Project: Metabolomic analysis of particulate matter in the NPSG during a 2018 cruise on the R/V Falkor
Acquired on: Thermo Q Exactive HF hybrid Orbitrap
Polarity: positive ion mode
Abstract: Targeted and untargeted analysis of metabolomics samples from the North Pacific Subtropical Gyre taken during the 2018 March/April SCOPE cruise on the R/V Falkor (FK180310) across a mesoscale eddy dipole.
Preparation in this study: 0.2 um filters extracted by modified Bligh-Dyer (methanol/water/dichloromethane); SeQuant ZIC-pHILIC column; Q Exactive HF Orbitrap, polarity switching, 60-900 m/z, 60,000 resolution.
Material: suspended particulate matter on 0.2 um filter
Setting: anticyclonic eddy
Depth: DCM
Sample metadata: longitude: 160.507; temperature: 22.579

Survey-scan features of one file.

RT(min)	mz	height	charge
6.23	222.149	5.5e4	-
6.23	260.186	5.4e4	-
6.23	466.265	4.2e4	-
6.24	268.155	5.9e4	-
6.24	258.170	5.5e4	-
6.24	212.136	4.8e4	-
6.26	108.081	6.1e4	-
6.26	114.559	5.5e4	-
6.26	128.082	4.1e4	-
6.27	259.154	5.9e4	-
6.29	309.168	4.5e4	-
6.32	240.142	5.1e4	-
6.32	85.029	4.6e4	-
6.32	385.221	4.5e4	-
6.33	87.092	2.3e5	-
6.33	181.086	1.8e5	-
6.33	176.128	9.8e4	-
6.33	96.089	6.8e4	-
6.33	271.190	5.7e4	-
6.33	323.186	4.2e4	-
6.33	154.094	4.0e4	-
6.35	225.079	1.1e5	-
6.35	203.092	7.5e4	-
6.35	432.259	5.0e4	-
6.35	318.228	5.0e4	-
6.35	241.004	4.9e4	-
6.35	434.275	4.8e4	-
6.35	319.195	4.7e4	-
6.35	363.222	4.5e4	-
6.35	142.123	4.3e4	-
6.37	137.133	6.9e4	-
6.37	381.231	5.5e4	-
6.37	448.255	5.4e4	-
6.37	87.056	4.9e4	-
6.37	354.212	4.6e4	-
6.38	187.144	7.1e4	-
6.38	124.004	4.5e4	-
6.41	149.060	5.9e4	-
6.41	281.174	5.7e4	-
6.41	251.985	4.9e4	-
6.41	205.122	4.9e4	-
6.43	186.113	2.3e5	-
6.43	127.050	6.6e4	-
6.43	216.123	6.5e4	-
6.43	232.191	5.0e4	-
6.43	244.191	4.9e4	-
6.43	310.310	4.4e4	-
6.45	338.181	5.3e4	-
6.45	344.207	4.9e4	-
6.46	197.081	4.8e4	-
6.46	97.102	4.5e4	-
6.48	117.103	4.4e4	-
6.49	225.207	9.2e4	-
6.49	198.113	6.8e4	-
6.49	165.071	5.4e4	-
6.49	438.270	5.3e4	-
6.52	147.984	4.6e4	-
6.52	71.050	4.5e4	-
6.55	158.081	2.0e5	-
6.55	153.102	6.9e4	-
6.55	169.069	6.0e4	-
6.55	300.181	5.3e4	-
6.55	126.092	4.8e4	-
6.57	212.136	4.7e4	-
6.57	84.056	4.4e4	-
6.57	130.134	4.3e4	-
6.57	235.132	4.2e4	-
6.57	149.082	4.1e4	-
6.58	358.880	6.9e4	-
6.58	136.076	6.2e4	-
6.58	142.123	4.5e4	-
6.60	209.085	1.4e5	-
6.60	336.326	5.7e4	-
6.63	211.096	1.1e5	-
6.63	160.133	5.7e4	-
6.63	218.003	5.4e4	-
6.63	144.928	5.4e4	-
6.63	222.149	5.1e4	-
6.65	182.082	5.0e4	-
6.65	218.063	5.0e4	-
6.66	103.087	5.7e4	-
6.66	243.159	4.9e4	-
6.68	215.065	1.3e5	-
6.68	196.021	9.6e4	-
6.68	331.083	6.4e4	-
6.68	138.028	6.3e4	-
6.68	268.154	5.2e4	-
6.68	110.035	5.2e4	-
6.68	274.129	4.9e4	-
6.68	157.122	4.4e4	-
6.69	213.110	2.3e5	-
6.69	171.065	1.8e5	-
6.69	135.030	1.6e5	-
6.69	216.107	1.3e5	-
6.69	147.081	6.3e4	-
6.69	381.230	4.7e4	-
6.69	281.175	4.6e4	-
6.69	240.142	4.5e4	-
6.71	274.201	6.0e4	-
6.71	284.149	4.4e4	-
6.72	193.010	1.4e5	-
6.72	434.275	4.4e4	-
6.74	154.057	1.2e5	-
6.74	175.036	9.7e4	-
6.74	156.052	6.8e4	-
6.74	438.270	6.5e4	-
6.74	88.040	6.4e4	-
6.74	176.039	5.7e4	-
6.74	355.174	5.6e4	-
6.74	124.004	5.4e4	-
6.74	205.122	4.9e4	-
6.74	396.223	4.8e4	-
6.75	257.102	6.4e4	-
6.75	122.071	6.0e4	-
6.75	424.254	5.9e4	-
6.75	200.128	5.9e4	-
6.75	278.212	4.5e4	-
6.77	232.118	7.1e4	-
6.78	85.029	5.1e4	-
6.78	182.045	5.0e4	-
6.78	288.144	4.7e4	-
6.80	155.070	2.2e5	-
6.80	133.101	1.1e5	-
6.80	218.102	7.1e4	-
6.80	432.259	4.8e4	-
6.80	300.181	4.7e4	-
6.81	158.027	6.3e4	-
6.83	98.061	9.4e4	-
6.83	404.228	5.7e4	-
6.84	168.102	1.3e5	-
6.84	206.139	8.7e4	-
6.84	339.180	4.5e4	-
6.84	348.238	4.2e4	-
6.86	310.310	4.5e4	-
6.89	147.047	2.3e5	-
6.89	168.069	1.4e5	-
6.89	130.050	1.0e5	-
6.89	174.095	6.5e4	-
6.89	313.045	6.3e4	-
6.89	103.087	5.8e4	-
6.89	101.071	5.6e4	-
6.89	212.136	5.4e4	-
6.89	121.966	5.1e4	-
6.89	101.080	4.9e4	-
6.89	144.928	4.5e4	-
6.92	188.092	6.0e4	-
6.92	157.170	4.0e4	-
6.94	189.123	2.3e5	-
6.94	72.081	2.2e5	-
6.94	308.207	6.3e4	-
6.94	169.069	5.7e4	-
6.94	145.086	5.0e4	-
6.95	119.069	5.9e4	-
6.95	149.060	5.2e4	-
6.95	129.055	4.2e4	-
6.98	144.085	9.7e4	-
6.98	125.130	6.5e4	-
6.98	88.051	5.2e4	-
6.98	243.159	5.1e4	-
6.98	101.108	4.8e4	-
7.00	110.105	4.3e4	-
7.00	240.142	4.1e4	-
7.01	137.133	5.2e4	-
7.01	130.134	5.0e4	-
7.03	84.056	4.2e4	-
7.04	228.135	1.3e5	-
7.07	158.154	1.4e5	-
7.07	329.196	4.8e4	-
7.09	163.033	5.9e4	-
7.09	84.081	4.8e4	-
7.09	188.942	4.7e4	-
7.09	182.045	4.3e4	-
7.10	198.124	2.0e5	-
7.10	354.051	5.7e4	-
7.10	136.076	5.2e4	-
7.10	167.118	4.3e4	-
7.12	105.074	4.5e4	-
7.14	147.984	6.0e4	-
7.14	154.050	4.2e4	-
7.15	424.254	4.3e4	-
7.17	160.133	1.0e5	-
7.17	172.116	8.0e4	-
7.17	173.117	6.3e4	-
7.17	110.069	5.1e4	-
7.17	300.181	4.7e4	-
7.17	265.143	4.5e4	-
7.17	241.004	4.5e4	-
7.18	315.143	5.3e4	-
7.18	404.264	5.0e4	-
7.18	88.051	4.4e4	-
7.18	140.071	4.3e4	-
7.18	123.007	4.3e4	-
7.20	200.092	4.8e4	-
7.20	101.080	4.4e4	-
7.21	211.080	1.9e5	-
7.21	355.174	4.8e4	-
7.21	235.132	4.6e4	-
7.21	118.123	4.6e4	-
7.23	269.100	5.5e4	-
7.23	151.098	4.0e4	-
7.24	239.089	6.7e4	-
7.24	313.126	6.3e4	-
7.24	255.084	5.5e4	-
7.24	259.154	5.1e4	-
7.24	225.073	4.3e4	-
7.24	172.181	3.9e4	-
7.26	123.117	2.0e5	-
7.26	93.041	6.0e4	-
7.26	338.181	4.9e4	-
7.26	205.122	4.4e4	-
7.26	274.129	4.3e4	-
7.26	140.038	4.0e4	-
7.27	156.079	5.5e4	-
7.27	448.254	4.3e4	-
7.30	127.050	5.3e4	-
7.30	317.160	5.2e4	-
7.30	404.228	5.1e4	-
7.30	212.136	4.4e4	-
7.30	193.086	4.4e4	-
7.32	336.326	5.6e4	-
7.32	137.133	4.8e4	-
7.32	197.081	4.5e4	-
7.32	362.181	4.4e4	-
7.32	220.154	4.3e4	-
7.32	453.650	4.3e4	-
7.32	170.081	4.2e4	-
7.32	167.118	4.2e4	-
7.33	157.086	2.2e5	-
7.33	189.098	1.8e5	-
7.33	172.072	1.0e5	-
7.33	157.170	4.5e4	-
7.33	284.295	4.5e4	-
7.33	406.207	4.3e4	-
7.35	84.045	9.7e4	-
7.35	129.066	5.8e4	-
7.36	243.159	4.6e4	-
7.38	244.191	5.0e4	-
7.44	366.051	4.8e4	-
7.46	124.118	2.2e5	-
7.46	76.103	8.3e4	-
7.46	286.165	4.9e4	-
7.46	265.143	4.1e4	-
7.47	176.128	1.5e5	-
7.47	285.904	4.6e4	-
7.49	186.954	2.2e5	-
7.50	373.095	1.2e5	-
7.50	202.967	7.1e4	-
7.50	243.958	6.5e4	-
7.50	184.097	5.4e4	-
7.50	84.056	4.0e4	-
7.52	117.074	9.4e4	-
7.52	283.907	7.7e4	-
7.52	157.122	5.0e4	-
7.52	116.985	3.8e4	-
7.53	169.097	5.3e4	-
7.53	230.175	3.9e4	-
7.53	278.211	3.8e4	-
7.55	225.079	1.1e5	-
7.55	244.118	6.4e4	-
7.55	216.086	5.3e4	-
7.55	184.133	4.8e4	-
7.55	107.050	4.7e4	-
7.56	166.046	1.9e5	-
7.56	288.862	6.4e4	-
7.56	200.128	5.3e4	-
7.56	243.159	5.2e4	-
7.56	241.003	4.8e4	-
7.56	174.076	4.7e4	-
7.56	221.154	4.4e4	-
7.56	193.086	4.4e4	-
7.58	204.964	7.7e4	-
7.58	229.978	7.1e4	-
7.58	222.149	5.2e4	-
7.59	181.127	1.7e5	-
7.59	213.112	1.4e5	-
7.59	198.089	7.6e4	-
7.59	183.113	5.4e4	-
7.59	180.045	5.3e4	-
7.59	274.129	5.2e4	-
7.61	88.040	5.8e4	-
7.61	226.983	5.5e4	-
7.61	172.181	5.1e4	-
7.61	338.181	4.1e4	-
7.61	288.144	4.1e4	-
7.63	187.108	1.2e5	-
7.63	228.131	5.7e4	-
7.63	434.239	5.1e4	-
7.63	362.181	4.7e4	-
7.63	432.259	4.5e4	-
7.63	453.650	3.9e4	-
7.64	184.956	1.9e5	-
7.64	173.081	7.6e4	-
7.64	136.076	7.4e4	-
7.64	140.071	5.4e4	-
7.64	152.082	5.3e4	-
7.64	269.100	4.8e4	-
7.64	110.069	4.5e4	-
7.66	71.050	4.7e4	-
7.69	84.012	5.8e4	-
7.69	390.249	5.0e4	-
7.70	120.973	2.3e5	-
7.70	102.067	2.1e5	-
7.70	119.090	2.0e5	-
7.70	126.103	1.9e5	-
7.70	167.922	1.2e5	-
7.70	165.924	1.1e5	-
7.70	140.082	1.0e5	-
7.70	113.071	9.9e4	-
7.70	157.097	7.3e4	-
7.70	105.066	6.9e4	-
7.70	122.071	6.6e4	-
7.70	153.077	6.0e4	-
7.70	281.138	5.9e4	-
7.70	247.166	5.4e4	-
7.70	408.259	4.6e4	-
7.72	146.081	2.1e5	-
7.72	220.118	1.0e5	-
7.72	178.107	9.1e4	-
7.72	112.040	5.9e4	-
7.72	140.079	5.1e4	-
7.72	85.029	5.1e4	-
7.72	101.079	5.1e4	-
7.72	197.081	4.5e4	-
7.72	169.069	4.5e4	-
7.72	281.175	4.5e4	-
7.73	100.025	2.2e5	-
7.73	143.049	1.3e5	-
7.73	240.142	4.8e4	-
7.73	279.159	4.7e4	-
7.73	330.191	4.6e4	-
7.75	181.031	8.8e4	-
7.76	142.052	1.1e5	-
7.78	152.074	9.8e4	-
7.78	142.086	6.1e4	-
7.78	147.081	5.9e4	-
7.78	184.097	5.1e4	-
7.78	313.143	5.0e4	-
7.78	284.295	4.8e4	-
7.78	221.154	4.5e4	-
7.79	169.050	1.2e5	-
7.79	190.144	8.8e4	-
7.79	172.133	8.7e4	-
7.79	182.094	8.3e4	-
7.79	268.155	5.4e4	-
7.79	285.030	5.4e4	-
7.79	264.181	5.3e4	-
7.79	362.181	5.1e4	-
7.79	286.165	5.0e4	-
7.79	240.123	4.7e4	-
7.79	244.191	4.6e4	-
7.79	83.015	4.5e4	-
7.81	161.063	8.1e4	-
7.81	182.045	6.3e4	-
7.81	232.191	5.5e4	-
7.81	241.003	5.3e4	-
7.81	153.066	4.2e4	-
7.81	105.045	3.6e4	-
7.82	310.186	4.7e4	-
7.82	205.122	4.1e4	-
7.82	174.076	4.1e4	-
7.86	277.090	4.5e4	-
7.86	193.086	4.4e4	-
7.86	378.249	4.1e4	-
7.87	251.985	6.8e4	-
7.87	157.122	4.8e4	-
7.87	107.050	4.1e4	-
7.89	223.977	2.2e5	-
7.92	404.228	3.7e4	-
7.95	432.259	3.8e4	-
7.96	251.991	2.0e5	-
7.96	310.310	6.1e4	-
7.96	114.055	4.6e4	-
7.98	292.014	2.0e5	-
7.98	147.081	4.4e4	-
7.98	271.190	4.0e4	-
7.98	148.097	4.0e4	-
7.98	71.050	3.9e4	-
7.98	142.123	3.5e4	-
7.99	294.191	4.7e4	-
7.99	277.199	4.2e4	-
7.99	140.079	3.9e4	-
7.99	221.154	3.5e4	-
8.01	284.149	3.6e4	-
8.02	148.043	6.1e4	-
8.02	73.532	5.3e4	-
8.02	102.128	5.2e4	-
8.02	198.931	4.1e4	-
8.02	450.270	4.0e4	-
8.04	244.912	4.3e4	-
8.04	448.255	3.9e4	-
8.05	198.040	9.5e4	-
8.05	105.045	3.9e4	-
8.05	317.160	3.8e4	-
8.07	239.957	7.9e4	-
8.08	101.079	4.7e4	-
8.10	82.946	9.6e4	-
8.10	71.050	3.8e4	-
8.10	338.181	3.6e4	-
8.13	268.155	4.1e4	-
8.15	182.081	1.5e5	-
